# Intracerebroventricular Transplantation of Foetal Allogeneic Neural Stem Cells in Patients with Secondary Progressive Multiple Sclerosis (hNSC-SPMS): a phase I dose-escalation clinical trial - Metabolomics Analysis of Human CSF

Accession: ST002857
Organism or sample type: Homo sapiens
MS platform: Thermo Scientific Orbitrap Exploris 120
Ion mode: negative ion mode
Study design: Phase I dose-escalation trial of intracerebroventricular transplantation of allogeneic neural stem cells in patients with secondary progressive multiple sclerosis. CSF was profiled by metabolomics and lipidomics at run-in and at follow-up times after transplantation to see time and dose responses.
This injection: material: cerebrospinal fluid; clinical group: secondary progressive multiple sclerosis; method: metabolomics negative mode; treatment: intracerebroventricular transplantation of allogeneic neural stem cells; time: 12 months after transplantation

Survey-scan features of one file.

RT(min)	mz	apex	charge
3.54	824.1452	3.9e5	1
3.54	761.1498	3.9e5	1
3.54	879.0852	2.1e5	1
3.54	225.0077	7.7e4	-
3.55	283.0315	1.8e5	-
3.55	293.1793	9.6e4	-
3.55	803.1600	3.2e5	1
3.56	343.1710	2.6e5	-
3.56	500.0896	1.9e5	-
3.56	94.9251	1.9e5	-
3.56	130.9573	7.3e4	-
3.56	497.0928	1.1e6	1
3.56	214.8593	1.2e5	-
3.56	121.9440	8.1e4	-
3.57	136.8632	3.4e5	-
3.57	969.2251	1.3e5	-
3.57	92.0216	8.2e4	-
3.57	155.8657	6.7e4	-
3.57	971.2232	7.3e4	-
3.58	423.0741	1.7e5	-
3.58	731.0669	7.9e4	1
3.58	857.0926	7.0e5	1
3.58	795.1469	3.8e5	1
3.58	821.1163	2.7e5	1
3.58	884.1117	1.3e5	1
3.59	499.0896	5.6e5	-
3.59	149.0096	5.3e5	-
3.59	126.9050	4.9e5	-
3.59	735.1442	3.2e5	1
3.59	118.9183	2.4e5	-
3.59	669.1206	2.4e5	1
3.59	947.2004	1.7e5	-
3.59	738.1422	1.6e5	1
3.59	759.1704	1.2e5	1
3.59	970.2236	1.2e5	-
3.59	501.0865	1.1e5	-
3.59	579.0702	1.1e5	1
3.59	74.9908	7.0e4	-
3.59	341.1740	6.4e5	1
3.59	371.0658	2.3e5	1
3.59	968.2241	1.7e5	-
3.59	389.0766	7.3e4	-
3.59	92.9280	2.5e5	-
3.60	136.8632	3.9e5	-
3.60	948.1997	7.4e4	-
3.60	167.8367	2.3e5	-
3.60	171.8317	9.7e4	-
3.61	136.8917	9.8e5	-
3.61	685.1153	8.9e4	1
3.61	100.9336	7.7e4	-
3.61	112.9876	1.4e6	1
3.61	944.2035	1.1e6	1
3.61	118.9183	4.4e5	-
3.61	449.3403	1.4e5	-
3.61	162.8662	8.8e4	-
3.61	160.8693	7.0e4	-
3.62	132.8679	1.3e6	-
3.62	216.8538	9.2e5	-
3.62	506.0514	1.1e5	-
3.62	748.1484	8.2e5	1
3.62	685.1518	5.3e5	1
3.62	803.0866	4.1e5	1
3.62	256.8463	2.5e5	-
3.62	295.2642	1.4e5	-
3.62	474.3881	1.2e5	-
3.62	176.8842	1.0e5	-
3.63	217.8539	2.3e5	-
3.63	160.8680	1.7e5	-
3.63	112.9881	1.2e6	-
3.63	158.8709	3.3e5	-
3.63	667.1412	3.1e5	1
3.63	523.0620	9.9e4	-
3.63	507.0490	7.8e4	-
3.63	806.1347	5.5e5	1
3.63	136.8632	3.8e5	-
3.63	127.8973	2.6e5	-
3.63	863.0739	1.7e5	1
3.63	138.8602	1.1e5	-
3.63	953.2333	8.5e4	-
3.64	125.8991	4.8e5	-
3.64	134.8661	4.2e5	-
3.64	862.0747	1.6e5	-
3.64	535.4025	9.5e4	-
3.64	425.0711	8.9e4	-
3.64	162.8663	8.4e4	-
3.64	163.0616	8.0e4	-
3.64	655.0684	7.0e4	-
3.64	125.9003	7.5e5	-
3.64	150.0091	2.2e5	-
3.64	861.0744	1.5e5	-
3.64	94.9808	1.4e5	-
3.64	223.7983	1.1e5	-
3.64	171.8319	9.1e4	-
3.64	873.1067	8.4e4	-
3.64	112.0041	8.2e4	-
3.64	157.0871	6.8e4	-
3.65	115.0037	4.5e5	-
3.65	803.1053	3.3e5	1
3.65	710.0931	1.5e5	-
3.65	836.1326	7.8e4	-
3.65	171.1027	1.3e5	-
3.65	128.0354	9.9e4	-
3.66	99.9257	3.0e5	-
3.66	160.9432	1.4e5	-
3.66	66.0098	1.3e5	-
3.66	857.0925	4.4e5	1
3.66	732.1179	3.1e5	-
3.66	733.1180	2.3e5	1
3.66	732.0664	1.9e5	-
3.66	447.0819	1.3e5	-
3.66	221.8004	1.2e5	-
3.66	157.1234	1.1e5	-
3.67	879.0855	1.1e6	1
3.67	824.1457	1.0e6	1
3.67	761.1496	6.3e5	1
3.67	821.1164	4.9e5	1
3.67	753.1032	2.9e5	-
3.67	167.0437	2.7e5	-
3.67	581.0497	2.4e5	-
3.67	198.9316	1.4e5	-
3.67	123.9021	1.4e6	-
3.67	731.1208	3.4e5	-
3.67	599.0603	2.8e5	-
3.67	895.1548	2.5e5	-
3.67	595.1179	2.0e5	-
3.68	316.0742	8.0e5	-
3.68	114.9361	6.9e5	-
3.68	277.0513	4.7e5	-
3.68	389.0766	2.0e5	-
3.68	611.3838	2.0e5	-
3.68	371.1382	1.9e5	-
3.68	285.0651	1.4e5	-
3.68	300.1026	1.3e5	-
3.68	835.1316	1.1e5	-
3.68	159.9393	8.0e5	-
3.68	74.9908	7.3e5	-
3.68	596.1745	5.6e5	1
3.68	443.2421	3.8e5	-
3.68	227.0220	3.7e5	-
3.68	781.0942	3.1e5	-
3.68	156.9447	3.1e5	-
3.68	821.2101	2.2e5	-
3.68	581.1038	2.0e5	-
3.68	522.0830	1.9e5	-
3.68	118.9328	7.2e5	-
3.68	299.0264	6.7e5	-
3.68	511.3585	6.2e5	-
3.68	321.0628	5.3e5	-
3.68	365.1640	4.7e5	-
3.68	247.0438	4.4e5	-
3.68	576.1612	4.1e5	-
3.68	447.0641	4.0e5	-
3.68	801.1978	3.2e5	-
3.68	74.9900	3.0e5	-
3.68	808.1936	2.9e5	-
3.68	221.0669	1.8e5	-
3.69	298.0464	1.4e6	-
3.69	299.0988	1.2e6	-
3.69	467.2867	8.3e5	1
3.69	78.9189	5.1e5	-
3.69	315.0580	3.9e5	-
3.69	371.0659	1.6e5	-
3.69	317.0786	1.4e5	-
3.69	275.0543	1.2e6	-
3.69	299.0441	9.3e5	-
3.69	243.0533	7.3e5	-
3.69	241.0392	5.1e5	-
3.69	92.0216	4.8e5	-
3.69	419.1515	4.1e5	-
3.69	521.0829	3.9e5	-
3.69	173.0251	3.4e5	-
3.69	783.0923	3.4e5	-
3.69	169.8337	3.0e5	-
3.69	211.0464	1.7e5	-
3.69	421.1485	1.4e5	-
3.70	159.9393	9.0e5	-
3.70	80.9169	6.6e5	-
3.70	135.8948	3.5e5	-
3.70	93.0013	2.1e5	-
3.70	132.9002	1.6e5	-
3.70	594.3757	1.6e5	-
3.70	800.1970	5.8e5	-
3.70	820.2111	4.8e5	-
3.70	226.0616	4.4e5	-
3.70	953.1228	2.1e5	-
3.70	407.2655	1.6e5	-
3.70	160.8679	1.1e5	-
3.71	317.0723	3.5e5	-
3.71	802.1949	2.6e5	-
3.71	523.0799	1.5e5	-
3.71	373.0452	6.1e5	-
3.71	677.1050	2.4e5	-
3.72	667.1412	1.4e6	1
3.72	748.1480	1.4e6	1
3.72	655.1227	5.5e5	1
3.72	824.1456	5.2e5	-
3.72	701.5943	4.6e5	1
3.72	587.3394	3.6e5	-
3.72	745.1179	3.5e5	1
3.72	655.0687	3.1e5	-
